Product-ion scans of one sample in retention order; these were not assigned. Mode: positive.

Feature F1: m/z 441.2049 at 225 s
441.2083 -> 999
267.1251 -> 100
253.1092 -> 64
211.0977 -> 91
197.0819 -> 96
189.1151 -> 47
153.0933 -> 41
149.0983 -> 36
135.0824 -> 36
133.1033 -> 34
125.0981 -> 88
123.0823 -> 40
121.1031 -> 32
119.0874 -> 33
111.0822 -> 48
109.1030 -> 35
109.0665 -> 52
107.0873 -> 72
105.0716 -> 33
99.0458 -> 58
97.1029 -> 36
97.0664 -> 43
95.0872 -> 47
95.0508 -> 39
93.0715 -> 50
83.0871 -> 35
83.0507 -> 34
81.0714 -> 36

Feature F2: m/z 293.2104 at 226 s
277.2205 -> 510
275.2049 -> 432
251.1062 -> 826
209.1170 -> 740
163.1116 -> 444
155.1065 -> 403
151.1117 -> 719
149.0959 -> 581
147.1167 -> 518
133.1011 -> 594
127.1117 -> 721
127.0770 -> 405
125.0977 -> 673
125.0599 -> 583
123.0805 -> 644
121.1013 -> 575
119.0856 -> 543
111.0807 -> 443
109.1026 -> 466
109.0650 -> 642
107.0858 -> 766
105.0702 -> 435
99.0808 -> 814
99.0444 -> 999
95.0859 -> 807
95.0506 -> 533
93.0703 -> 669
81.0704 -> 650

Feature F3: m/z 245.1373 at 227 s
227.1833 -> 144
227.1274 -> 123
226.1800 -> 360
190.1156 -> 112
189.1120 -> 856
180.1772 -> 113
171.1016 -> 178
167.1430 -> 78
163.1481 -> 68
153.0909 -> 87
145.1015 -> 47
143.1066 -> 61
135.0805 -> 117
126.0996 -> 90
125.0962 -> 999
124.0871 -> 283
121.1014 -> 55
111.0809 -> 57
109.1014 -> 95
107.0858 -> 268
98.1049 -> 57
97.1016 -> 780
95.0860 -> 114
93.0703 -> 109
83.0861 -> 254
83.0498 -> 49
81.0704 -> 140
79.0549 -> 71

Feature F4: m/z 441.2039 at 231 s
245.0739 -> 475
167.1065 -> 419
165.0911 -> 461
153.0930 -> 522
151.1118 -> 426
149.0960 -> 522
135.0804 -> 430
133.1012 -> 584
127.0755 -> 460
125.0962 -> 999
123.0806 -> 689
123.0442 -> 377
121.1014 -> 471
119.0857 -> 371
111.0809 -> 465
109.1015 -> 523
109.0651 -> 639
107.0860 -> 747
105.0703 -> 403
99.0445 -> 912
97.1016 -> 570
97.0652 -> 457
95.0860 -> 699
95.0496 -> 515
93.0703 -> 693
83.0497 -> 512
81.0705 -> 555
79.0549 -> 365

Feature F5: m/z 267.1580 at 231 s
267.1564 -> 999
249.1479 -> 133
233.1537 -> 83
231.1380 -> 113
209.1171 -> 158
191.1064 -> 76
167.1065 -> 83
163.1117 -> 79
149.0981 -> 87
145.1030 -> 73
133.1029 -> 93
125.0963 -> 102
123.0806 -> 125
121.1027 -> 115
119.0856 -> 92
111.0808 -> 100
109.1015 -> 89
109.0651 -> 122
107.0858 -> 151
105.0702 -> 76
99.0809 -> 84
99.0445 -> 164
97.0652 -> 104
95.0860 -> 145
95.0496 -> 93
93.0704 -> 136
85.0662 -> 102
81.0704 -> 120

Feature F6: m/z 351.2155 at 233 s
351.2141 -> 999
333.2106 -> 106
315.2003 -> 80
209.1170 -> 93
167.1089 -> 88
165.0910 -> 98
163.1115 -> 92
153.0911 -> 85
151.1117 -> 86
149.0960 -> 105
137.0978 -> 110
135.0821 -> 99
133.1012 -> 102
125.0962 -> 147
123.0806 -> 148
121.1013 -> 115
119.0871 -> 109
111.0807 -> 97
109.0650 -> 148
107.0859 -> 161
105.0713 -> 84
99.0445 -> 157
97.0652 -> 85
95.0859 -> 130
95.0505 -> 104
93.0703 -> 119
85.0653 -> 107
81.0704 -> 106

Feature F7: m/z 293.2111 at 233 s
293.2151 -> 553
277.2204 -> 408
275.2047 -> 523
163.1116 -> 401
151.1116 -> 716
149.0961 -> 612
147.1168 -> 564
145.1010 -> 402
137.0960 -> 474
135.0805 -> 427
133.1011 -> 535
127.1118 -> 651
125.0962 -> 687
123.0805 -> 758
121.1013 -> 511
119.0857 -> 640
111.0806 -> 408
109.1014 -> 526
109.0651 -> 539
107.0858 -> 898
105.0701 -> 637
99.0808 -> 541
99.0445 -> 876
95.0859 -> 999
95.0496 -> 450
93.0703 -> 745
91.0547 -> 447
81.0704 -> 647

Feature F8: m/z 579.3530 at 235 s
579.3521 -> 999
561.3481 -> 45
521.3104 -> 52
463.2677 -> 78
437.2534 -> 40
379.2086 -> 42
227.1271 -> 49
191.0699 -> 40
167.1064 -> 40
167.0725 -> 84
153.0911 -> 38
149.0963 -> 40
137.0597 -> 52
135.0808 -> 46
133.1015 -> 44
125.0962 -> 95
123.0819 -> 65
121.1014 -> 39
111.0820 -> 51
109.1015 -> 46
109.0651 -> 60
107.0859 -> 59
99.0446 -> 67
97.0653 -> 41
95.0860 -> 55
95.0507 -> 39
93.0704 -> 52
81.0713 -> 44

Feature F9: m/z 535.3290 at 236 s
535.3276 -> 999
519.3355 -> 34
517.3168 -> 53
477.2841 -> 53
419.2428 -> 53
379.2107 -> 30
335.1821 -> 44
309.1660 -> 58
251.1244 -> 31
227.1274 -> 28
167.0704 -> 29
149.0957 -> 31
145.1009 -> 28
137.0596 -> 71
135.0802 -> 26
133.1011 -> 32
125.0962 -> 78
123.0805 -> 55
121.1011 -> 28
109.1014 -> 39
109.0649 -> 41
107.0857 -> 51
99.0443 -> 41
97.0651 -> 29
95.0861 -> 39
95.0495 -> 32
93.0701 -> 36
81.0704 -> 36

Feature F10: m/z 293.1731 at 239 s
293.1775 -> 999
275.2051 -> 351
235.1315 -> 310
189.1274 -> 340
183.1012 -> 336
159.1166 -> 376
155.1067 -> 326
149.0961 -> 354
147.1168 -> 466
135.0804 -> 383
133.1012 -> 437
127.1118 -> 528
125.0962 -> 477
125.0598 -> 355
123.0806 -> 683
123.0434 -> 486
121.1013 -> 339
119.0857 -> 428
111.0807 -> 361
109.1015 -> 348
109.0650 -> 384
107.0858 -> 726
105.0702 -> 425
99.0808 -> 676
99.0444 -> 625
95.0860 -> 575
93.0703 -> 637
81.0705 -> 423

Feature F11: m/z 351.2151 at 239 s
351.2139 -> 999
333.2106 -> 60
315.2003 -> 53
183.1016 -> 59
165.0909 -> 54
163.1117 -> 59
151.1117 -> 70
149.0960 -> 75
147.1169 -> 50
135.0822 -> 60
133.1012 -> 61
125.0962 -> 90
123.0807 -> 100
121.1014 -> 79
121.0663 -> 52
119.0858 -> 67
111.0807 -> 77
109.1014 -> 63
109.0651 -> 87
107.0859 -> 96
105.0702 -> 62
99.0444 -> 116
97.0652 -> 61
95.0859 -> 119
95.0496 -> 62
93.0703 -> 95
85.0653 -> 180
81.0705 -> 86

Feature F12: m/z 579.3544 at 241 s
579.3525 -> 999
561.3438 -> 50
521.3100 -> 57
463.2680 -> 100
437.2512 -> 54
363.2154 -> 44
167.0703 -> 88
153.0907 -> 50
151.0749 -> 44
149.0961 -> 44
137.0596 -> 53
135.0806 -> 53
133.1012 -> 48
127.0755 -> 49
125.0963 -> 119
123.0805 -> 76
111.0808 -> 51
109.1013 -> 49
109.0652 -> 59
107.0860 -> 67
99.0446 -> 69
97.0654 -> 58
95.0860 -> 50
95.0495 -> 61
93.0704 -> 55
85.0654 -> 51
83.0498 -> 56
81.0704 -> 62

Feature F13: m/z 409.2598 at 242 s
409.2631 -> 761
205.1221 -> 206
163.1116 -> 227
155.1066 -> 234
153.0910 -> 257
149.0961 -> 336
135.0804 -> 233
133.1011 -> 230
127.1117 -> 250
127.0754 -> 198
125.0962 -> 505
123.0806 -> 406
121.1014 -> 253
119.0872 -> 250
111.0809 -> 220
109.1014 -> 311
109.0650 -> 320
107.0859 -> 425
101.0601 -> 999
99.0445 -> 454
97.0652 -> 233
95.0870 -> 271
95.0496 -> 236
93.0703 -> 294
87.0445 -> 324
85.0653 -> 291
83.0497 -> 201
81.0704 -> 230

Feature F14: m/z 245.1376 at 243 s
227.1311 -> 177
190.1182 -> 103
189.1120 -> 910
171.1017 -> 193
154.1228 -> 55
153.0910 -> 97
145.1030 -> 40
143.1068 -> 69
135.0822 -> 122
126.0995 -> 113
125.0962 -> 999
124.0871 -> 481
121.1015 -> 58
119.0871 -> 46
115.0757 -> 120
109.1016 -> 110
107.0859 -> 240
105.0715 -> 39
98.1050 -> 73
97.1016 -> 820
97.0653 -> 57
95.0869 -> 46
93.0714 -> 109
91.0556 -> 40
83.0861 -> 232
83.0505 -> 44
81.0705 -> 131
79.0548 -> 88

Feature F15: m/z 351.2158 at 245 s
351.2139 -> 999
333.2110 -> 59
167.1067 -> 40
165.0911 -> 42
163.1118 -> 35
159.1188 -> 37
151.1117 -> 38
149.0959 -> 48
147.1169 -> 39
135.0806 -> 46
133.1013 -> 55
125.0962 -> 66
123.0806 -> 70
121.1014 -> 59
119.0857 -> 52
111.0807 -> 55
109.1015 -> 62
109.0663 -> 69
107.0858 -> 85
105.0703 -> 46
99.0808 -> 51
99.0444 -> 86
97.0651 -> 36
95.0859 -> 103
95.0506 -> 39
93.0703 -> 59
85.0653 -> 53
81.0712 -> 63

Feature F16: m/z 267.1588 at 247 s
267.1624 -> 579
249.1482 -> 733
231.1380 -> 882
223.1328 -> 405
209.1175 -> 424
205.1225 -> 470
191.1065 -> 417
167.1067 -> 314
163.1118 -> 347
149.0962 -> 353
145.1011 -> 389
135.1186 -> 301
135.0804 -> 320
123.0805 -> 488
121.1014 -> 468
119.0857 -> 379
111.0807 -> 350
109.1016 -> 388
109.0652 -> 515
107.0859 -> 568
105.0702 -> 355
99.0808 -> 343
99.0445 -> 999
97.0653 -> 316
95.0860 -> 584
93.0703 -> 463
85.0653 -> 525
81.0705 -> 520

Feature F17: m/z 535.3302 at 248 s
535.3278 -> 999
517.3149 -> 38
477.2827 -> 64
419.2411 -> 55
393.2265 -> 47
379.2069 -> 39
335.1823 -> 82
309.1675 -> 43
227.1264 -> 41
189.1133 -> 39
177.0546 -> 35
153.0912 -> 41
149.0962 -> 47
137.0599 -> 65
135.0805 -> 37
133.1011 -> 38
125.0962 -> 111
123.0806 -> 50
121.1014 -> 36
111.0807 -> 39
109.0650 -> 55
107.0858 -> 68
99.0443 -> 50
97.0651 -> 40
95.0860 -> 52
95.0496 -> 48
93.0703 -> 49
81.0704 -> 44

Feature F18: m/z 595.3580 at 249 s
379.2095 -> 769
227.1310 -> 400
193.1209 -> 432
189.1146 -> 387
184.0731 -> 502
181.0493 -> 530
167.1062 -> 326
167.0701 -> 986
153.0909 -> 423
149.0980 -> 377
139.0752 -> 348
137.0597 -> 462
135.0804 -> 435
133.1013 -> 419
125.0977 -> 999
123.0807 -> 500
121.0663 -> 340
119.0870 -> 374
109.1015 -> 327
109.0649 -> 452
107.0859 -> 634
99.0444 -> 572
95.0870 -> 471
95.0506 -> 338
93.0703 -> 504
85.0662 -> 351
83.0869 -> 341
81.0713 -> 485

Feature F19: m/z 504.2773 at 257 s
470.2586 -> 183
469.2554 -> 550
299.1558 -> 195
245.1432 -> 301
228.1358 -> 153
227.1322 -> 999
225.1166 -> 96
189.1155 -> 345
189.0952 -> 103
161.0987 -> 154
153.0935 -> 110
151.1143 -> 125
135.0824 -> 122
133.1033 -> 243
125.0981 -> 450
121.1030 -> 106
119.0874 -> 114
111.0823 -> 101
109.1030 -> 156
109.0667 -> 117
107.0873 -> 224
105.0716 -> 101
97.1029 -> 227
95.0872 -> 109
95.0508 -> 102
93.0715 -> 157
83.0871 -> 106
81.0714 -> 110

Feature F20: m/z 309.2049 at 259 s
309.2090 -> 748
291.1945 -> 714
275.2048 -> 404
193.1222 -> 453
162.0674 -> 540
153.0908 -> 366
149.0960 -> 341
137.0978 -> 355
137.0596 -> 430
135.0804 -> 370
133.1012 -> 427
133.0648 -> 396
127.1117 -> 400
125.0962 -> 561
123.0806 -> 574
121.1012 -> 388
119.0857 -> 410
109.1014 -> 447
109.0650 -> 518
107.0858 -> 568
107.0495 -> 370
105.0701 -> 399
99.0807 -> 353
99.0444 -> 999
95.0860 -> 608
95.0495 -> 342
93.0703 -> 585
81.0704 -> 500

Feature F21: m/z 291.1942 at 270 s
275.2049 -> 999
273.1850 -> 728
233.1534 -> 486
163.1118 -> 603
151.1116 -> 717
149.0960 -> 656
147.1186 -> 699
145.1011 -> 662
137.0960 -> 467
135.0804 -> 844
133.1012 -> 618
131.0856 -> 511
127.1118 -> 559
125.0962 -> 683
123.0805 -> 803
121.1013 -> 637
119.0871 -> 721
109.1013 -> 662
109.0650 -> 654
107.0858 -> 922
105.0701 -> 590
99.0809 -> 590
99.0445 -> 609
95.0859 -> 924
95.0495 -> 701
93.0703 -> 901
81.0704 -> 926
79.0548 -> 449

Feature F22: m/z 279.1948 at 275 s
261.1891 -> 334
165.0911 -> 284
163.1116 -> 263
161.1326 -> 303
151.1117 -> 267
149.1324 -> 299
149.0233 -> 553
147.1168 -> 306
135.1186 -> 541
133.1029 -> 455
127.1118 -> 591
125.0962 -> 334
125.0598 -> 604
123.1185 -> 271
123.0806 -> 322
121.1013 -> 582
119.0857 -> 403
111.1172 -> 293
111.0807 -> 439
109.1016 -> 692
109.0651 -> 849
107.0858 -> 672
105.0702 -> 398
99.0808 -> 450
97.0653 -> 372
95.0860 -> 946
93.0704 -> 618
81.0705 -> 999

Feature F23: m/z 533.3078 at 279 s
419.2418 -> 409
333.2092 -> 372
277.1820 -> 480
249.1505 -> 448
227.1311 -> 574
191.1076 -> 534
189.1146 -> 493
184.0733 -> 896
149.0962 -> 389
135.0804 -> 361
125.0977 -> 999
123.0805 -> 475
121.1013 -> 452
119.0858 -> 419
111.0820 -> 419
109.1026 -> 658
109.0649 -> 428
107.0870 -> 875
104.1074 -> 645
99.0445 -> 441
97.1017 -> 402
95.0859 -> 773
95.0495 -> 404
93.0713 -> 507
85.0662 -> 359
83.0861 -> 384
83.0497 -> 516
81.0704 -> 569

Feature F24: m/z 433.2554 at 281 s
433.2561 -> 999
291.1618 -> 45
227.1313 -> 38
165.0931 -> 43
151.1114 -> 45
145.1030 -> 39
135.0822 -> 42
134.0681 -> 49
133.1012 -> 48
133.0648 -> 90
125.0961 -> 87
123.0806 -> 52
121.1016 -> 42
119.0858 -> 59
111.0805 -> 49
109.1016 -> 54
109.0663 -> 55
107.0858 -> 85
105.0702 -> 57
99.0446 -> 57
97.1016 -> 43
97.0652 -> 42
95.0859 -> 78
95.0496 -> 52
93.0704 -> 80
85.0654 -> 39
83.0497 -> 38
81.0705 -> 67

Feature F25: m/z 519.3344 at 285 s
519.3337 -> 999
461.2894 -> 47
227.1268 -> 55
189.1133 -> 41
175.1133 -> 44
167.1069 -> 42
163.1117 -> 52
149.0959 -> 46
135.0806 -> 51
133.1012 -> 51
127.1117 -> 44
127.0754 -> 43
125.0961 -> 113
123.0805 -> 71
121.1014 -> 62
119.0857 -> 60
111.0807 -> 52
109.1016 -> 82
109.0651 -> 56
107.0859 -> 104
99.0446 -> 59
97.1016 -> 57
97.0653 -> 42
95.0860 -> 91
95.0496 -> 64
93.0704 -> 68
83.0497 -> 44
81.0704 -> 80

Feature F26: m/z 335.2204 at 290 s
335.2188 -> 999
179.1069 -> 70
159.1169 -> 77
151.1117 -> 119
149.0962 -> 101
147.1186 -> 88
145.1030 -> 87
135.1167 -> 77
135.0804 -> 83
133.1012 -> 114
125.0963 -> 157
123.0806 -> 124
121.1028 -> 133
121.0665 -> 70
119.0857 -> 119
111.0820 -> 83
109.1015 -> 137
109.0651 -> 116
107.0859 -> 195
105.0704 -> 92
99.0808 -> 136
99.0455 -> 118
97.0652 -> 78
95.0869 -> 196
95.0506 -> 81
93.0703 -> 189
85.0653 -> 108
81.0704 -> 161

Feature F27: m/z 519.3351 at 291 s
519.3323 -> 999
167.1068 -> 36
163.1117 -> 44
153.0910 -> 38
151.1118 -> 40
149.0960 -> 59
145.1010 -> 39
137.0598 -> 55
135.0803 -> 41
133.1014 -> 48
125.0962 -> 89
123.0806 -> 49
121.1013 -> 50
119.0857 -> 60
111.0807 -> 42
109.1014 -> 63
109.0650 -> 50
107.0858 -> 85
105.0702 -> 36
99.0444 -> 45
97.1017 -> 38
97.0651 -> 43
95.0860 -> 81
95.0497 -> 38
93.0703 -> 61
83.0863 -> 41
83.0497 -> 37
81.0705 -> 66

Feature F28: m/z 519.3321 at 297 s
519.3318 -> 999
501.3213 -> 34
461.2880 -> 42
403.2463 -> 33
227.1312 -> 32
184.0733 -> 79
149.0961 -> 46
147.1188 -> 36
145.1012 -> 36
135.0804 -> 36
133.1029 -> 48
125.0978 -> 82
123.0820 -> 35
121.1015 -> 46
119.0872 -> 49
111.0808 -> 45
109.1015 -> 52
109.0663 -> 37
107.0859 -> 79
105.0714 -> 32
104.1073 -> 54
99.0445 -> 37
95.0860 -> 70
95.0496 -> 37
93.0703 -> 57
83.0862 -> 35
83.0497 -> 33
81.0705 -> 64

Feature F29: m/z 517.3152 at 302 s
517.3109 -> 999
471.2917 -> 58
419.2419 -> 58
249.1465 -> 57
193.1235 -> 54
191.1051 -> 45
151.1116 -> 39
149.0963 -> 55
145.1031 -> 39
135.1169 -> 39
133.1012 -> 58
125.0963 -> 79
123.1169 -> 38
123.0807 -> 53
121.1013 -> 61
119.0857 -> 52
111.0807 -> 39
109.1014 -> 89
109.0650 -> 51
107.0859 -> 86
99.0456 -> 44
97.1017 -> 40
97.0653 -> 44
95.0860 -> 107
95.0507 -> 50
93.0704 -> 83
85.0655 -> 39
81.0705 -> 103

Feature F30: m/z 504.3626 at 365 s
460.3152 -> 64
459.3167 -> 159
459.2708 -> 213
405.2162 -> 38
404.2522 -> 68
404.2076 -> 91
403.2497 -> 475
403.2075 -> 324
400.1125 -> 35
348.1869 -> 309
347.1766 -> 999
347.1425 -> 204
292.1226 -> 138
291.1192 -> 509
291.0827 -> 222
235.0520 -> 246
227.1307 -> 38
159.1185 -> 37
147.1183 -> 36
125.0975 -> 55
121.1022 -> 42
119.0866 -> 49
109.1023 -> 42
107.0868 -> 39
95.0869 -> 62
87.0926 -> 89
85.0772 -> 126
81.0712 -> 62

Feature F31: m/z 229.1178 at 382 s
202.1114 -> 117
190.1116 -> 123
189.1148 -> 180
188.1082 -> 999
188.0940 -> 226
187.0979 -> 438
173.0839 -> 91
163.0997 -> 128
161.0844 -> 119
150.0913 -> 45
149.0842 -> 220
149.0720 -> 47
148.0885 -> 167
148.0759 -> 103
147.0806 -> 160
147.0683 -> 537
146.0728 -> 96
136.0883 -> 50
134.0726 -> 88
122.0727 -> 120
120.0570 -> 106
110.0718 -> 183
109.1023 -> 78
109.0769 -> 48
107.0616 -> 112
106.0404 -> 210
95.0869 -> 88
81.0456 -> 48

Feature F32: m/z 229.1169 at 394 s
214.1098 -> 68
191.1190 -> 73
190.1105 -> 105
189.1141 -> 166
188.1082 -> 999
188.0939 -> 240
187.0979 -> 461
175.0995 -> 68
173.0842 -> 71
163.1000 -> 99
161.0818 -> 128
149.0821 -> 147
148.0888 -> 172
148.0754 -> 85
147.0806 -> 187
147.0683 -> 545
146.0732 -> 111
122.0730 -> 142
120.0573 -> 70
110.0716 -> 156
109.1023 -> 58
109.0772 -> 73
108.0568 -> 70
107.0613 -> 63
106.0403 -> 199
95.0618 -> 76
83.0616 -> 71
81.0461 -> 92

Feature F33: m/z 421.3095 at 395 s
421.3094 -> 999
366.2503 -> 61
365.2471 -> 190
310.1935 -> 16
309.1841 -> 69
180.9894 -> 63
162.9815 -> 5
152.9955 -> 5
149.1817 -> 5
133.0873 -> 6
109.1025 -> 6
89.0610 -> 19
85.1023 -> 7

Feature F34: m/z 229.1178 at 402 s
202.1112 -> 109
190.1117 -> 107
189.1133 -> 242
188.1083 -> 999
188.0941 -> 300
187.0978 -> 425
175.1004 -> 84
173.0842 -> 46
163.1000 -> 123
161.0845 -> 154
149.0820 -> 183
148.0886 -> 232
148.0751 -> 119
147.0806 -> 185
147.0683 -> 623
146.0731 -> 101
135.0678 -> 73
134.0731 -> 95
130.9683 -> 92
122.0728 -> 131
120.0572 -> 116
110.0730 -> 131
109.0774 -> 99
107.0614 -> 63
106.0415 -> 162
95.0868 -> 95
95.0616 -> 82
81.0460 -> 101

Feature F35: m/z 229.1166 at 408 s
202.1122 -> 85
190.1110 -> 87
189.1135 -> 230
188.1082 -> 999
188.0940 -> 286
187.0980 -> 459
173.0829 -> 67
165.0093 -> 64
163.0998 -> 119
161.0822 -> 152
149.0840 -> 197
148.0887 -> 254
148.0753 -> 99
147.0806 -> 192
147.0682 -> 631
146.0728 -> 91
136.0878 -> 70
134.0728 -> 92
122.0728 -> 151
120.0574 -> 89
110.0729 -> 198
109.1023 -> 65
107.0619 -> 90
106.0403 -> 240
95.0866 -> 71
95.0617 -> 45
83.0615 -> 79
81.0460 -> 87

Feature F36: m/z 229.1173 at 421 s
212.0967 -> 81
211.1294 -> 79
202.1113 -> 129
190.1112 -> 126
189.1143 -> 309
188.1082 -> 999
188.0941 -> 298
187.0978 -> 443
175.0999 -> 65
165.0105 -> 74
163.0995 -> 66
161.0829 -> 155
149.0842 -> 207
149.0725 -> 96
148.0887 -> 241
148.0754 -> 110
147.0804 -> 156
147.0666 -> 717
146.0731 -> 88
136.0884 -> 95
134.0732 -> 96
122.0728 -> 111
120.0573 -> 84
110.0715 -> 140
107.0619 -> 98
106.0402 -> 167
95.0617 -> 74
81.0461 -> 107

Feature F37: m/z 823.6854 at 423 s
823.6787 -> 999
763.7142 -> 56
569.4637 -> 205
548.8592 -> 51
547.4808 -> 61
371.9548 -> 55
366.1663 -> 55
311.2610 -> 57
135.1179 -> 65
117.0923 -> 59
95.0867 -> 78
81.0711 -> 95

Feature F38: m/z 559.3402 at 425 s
336.0980 -> 47
335.0890 -> 158
281.0279 -> 47
280.0302 -> 141
279.0270 -> 999
278.9993 -> 65
261.0208 -> 46
224.9631 -> 42
223.9712 -> 55
222.9644 -> 740
222.9443 -> 46
204.9544 -> 134
188.9792 -> 49
183.0859 -> 22
149.0980 -> 59
128.9229 -> 74
127.0226 -> 59
95.0507 -> 68
85.0773 -> 36

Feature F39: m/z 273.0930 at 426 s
273.0941 -> 999
233.0775 -> 32
232.1575 -> 28
232.0737 -> 84
230.1431 -> 31
215.1059 -> 26
203.1447 -> 30
201.1664 -> 47
188.0962 -> 36
176.0090 -> 41
175.1003 -> 32
174.0087 -> 145
167.0084 -> 33
165.0108 -> 111
163.0991 -> 38
150.1026 -> 155
149.0836 -> 41
148.0880 -> 39
135.0816 -> 39
134.0730 -> 30
124.0885 -> 51
122.0726 -> 37
111.0812 -> 33
110.0728 -> 96
109.0777 -> 89
107.0611 -> 29
97.0658 -> 29
81.0458 -> 28

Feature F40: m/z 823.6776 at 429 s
823.6810 -> 999
600.6550 -> 38
570.4660 -> 40
569.4641 -> 146
547.4760 -> 63
376.0127 -> 41
347.3444 -> 35
318.9312 -> 39
187.1067 -> 34
135.1176 -> 64
121.1024 -> 54
117.0925 -> 46
111.0814 -> 49
109.1028 -> 39
95.0867 -> 52
83.0866 -> 45
81.0710 -> 78

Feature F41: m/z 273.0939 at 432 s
273.0939 -> 999
233.0782 -> 39
232.0717 -> 31
230.1429 -> 42
229.1217 -> 31
203.1454 -> 28
201.1651 -> 24
189.1153 -> 26
178.1101 -> 25
174.0113 -> 111
167.0081 -> 37
165.0106 -> 101
163.0998 -> 23
161.0839 -> 33
151.9427 -> 24
151.0988 -> 28
150.1028 -> 139
149.0833 -> 31
148.0881 -> 40
146.9990 -> 29
138.1045 -> 23
136.0883 -> 38
124.0879 -> 34
121.0664 -> 24
112.0882 -> 37
111.0927 -> 39
111.0817 -> 24
110.0728 -> 71

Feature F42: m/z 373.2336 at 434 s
328.2361 -> 254
327.2274 -> 999
327.1938 -> 132
263.2418 -> 64
137.0979 -> 60
103.0769 -> 55
90.9772 -> 754
85.0772 -> 74

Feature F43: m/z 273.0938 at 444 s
273.0942 -> 999
233.0787 -> 54
232.0723 -> 56
231.1427 -> 29
230.1418 -> 28
214.1111 -> 18
202.1114 -> 20
201.1654 -> 19
187.0992 -> 18
176.0085 -> 30
174.0113 -> 77
165.0081 -> 106
163.0996 -> 33
151.0983 -> 22
150.1046 -> 116
149.0833 -> 33
148.0881 -> 18
147.0001 -> 26
137.0834 -> 18
124.0880 -> 28
123.0677 -> 20
122.0726 -> 20
112.0880 -> 26
111.0930 -> 22
111.0813 -> 19
110.0728 -> 31
109.0775 -> 28
95.0868 -> 19

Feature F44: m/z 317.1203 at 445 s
317.1202 -> 999
250.9408 -> 22
155.1151 -> 18
150.0643 -> 32
149.0611 -> 44
113.0609 -> 27
97.0769 -> 21
90.9778 -> 70
85.0773 -> 20
82.9463 -> 114
80.9485 -> 249

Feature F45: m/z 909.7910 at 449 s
909.7897 -> 999
627.5398 -> 178
605.5600 -> 60
228.2376 -> 48
145.8441 -> 46
121.1026 -> 55
109.1021 -> 55
95.0867 -> 110
83.0867 -> 41
81.0711 -> 89

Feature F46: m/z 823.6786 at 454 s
823.6758 -> 999
570.4609 -> 65
569.4653 -> 175
547.4808 -> 66
503.1646 -> 42
393.8990 -> 45
365.9975 -> 45
321.8309 -> 42
135.1176 -> 80
121.1023 -> 90
115.9644 -> 40
98.1264 -> 44
95.0866 -> 97
83.0865 -> 61
81.0710 -> 92
79.0555 -> 41

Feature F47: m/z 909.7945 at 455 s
909.7891 -> 999
728.7861 -> 67
528.9644 -> 55
400.7601 -> 48
271.9130 -> 43
268.0452 -> 50
139.0208 -> 50
117.0920 -> 76
111.0816 -> 53
109.1028 -> 48
95.0866 -> 154
87.0454 -> 48
81.0712 -> 192

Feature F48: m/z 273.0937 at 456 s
273.0940 -> 999
256.2679 -> 21
233.0791 -> 54
232.1587 -> 19
232.0714 -> 20
231.1377 -> 47
203.1452 -> 21
201.1647 -> 25
190.1113 -> 25
189.1157 -> 25
176.0105 -> 22
174.0115 -> 64
165.0107 -> 33
163.0995 -> 29
162.1048 -> 30
151.0990 -> 27
150.1046 -> 102
150.0937 -> 24
148.0885 -> 26
134.0725 -> 22
124.0878 -> 22
112.0883 -> 22
110.0724 -> 34
109.0770 -> 30
98.0725 -> 23
95.0615 -> 20
90.9779 -> 19
80.9490 -> 23

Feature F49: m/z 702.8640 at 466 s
430.9127 -> 53
362.9261 -> 199
294.9381 -> 72
227.9548 -> 39
226.9513 -> 999
158.9640 -> 465
90.9771 -> 388

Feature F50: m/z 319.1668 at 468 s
319.1663 -> 999
297.8727 -> 9
278.1421 -> 16
274.8546 -> 226
273.8608 -> 14
272.8549 -> 56
267.8864 -> 9
256.8439 -> 51
254.8462 -> 12
252.8797 -> 31
244.8632 -> 10
237.1155 -> 13
234.8635 -> 47
216.8522 -> 26
213.1149 -> 9
199.8938 -> 7
198.8574 -> 8
184.8891 -> 135
149.0723 -> 29
90.9778 -> 23
89.0608 -> 8

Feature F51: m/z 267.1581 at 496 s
267.1563 -> 602
249.1507 -> 82
248.9033 -> 53
245.8880 -> 80
245.0504 -> 52
244.8858 -> 999
243.8917 -> 66
234.9013 -> 305
231.1416 -> 141
220.9090 -> 172
217.8958 -> 40
216.8942 -> 623
215.8968 -> 67
209.1191 -> 86
206.9100 -> 49
197.0151 -> 42
192.9127 -> 50
173.0976 -> 42
131.0861 -> 39
123.0814 -> 44
121.1028 -> 45
107.0868 -> 56
105.0345 -> 39
99.0455 -> 174
95.0868 -> 52
91.9247 -> 45
84.9609 -> 77
81.0709 -> 55

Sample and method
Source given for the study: Bike
MS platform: Q Exactive
Preparation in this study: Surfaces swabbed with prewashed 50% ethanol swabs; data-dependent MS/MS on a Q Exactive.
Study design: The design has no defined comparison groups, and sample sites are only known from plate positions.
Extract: 50% ethanol swab
Setting: bike and helmet surfaces
Material: swab of bike, helmet or lock surface
Dataset: Wide MS Course Human Habitat Group 1
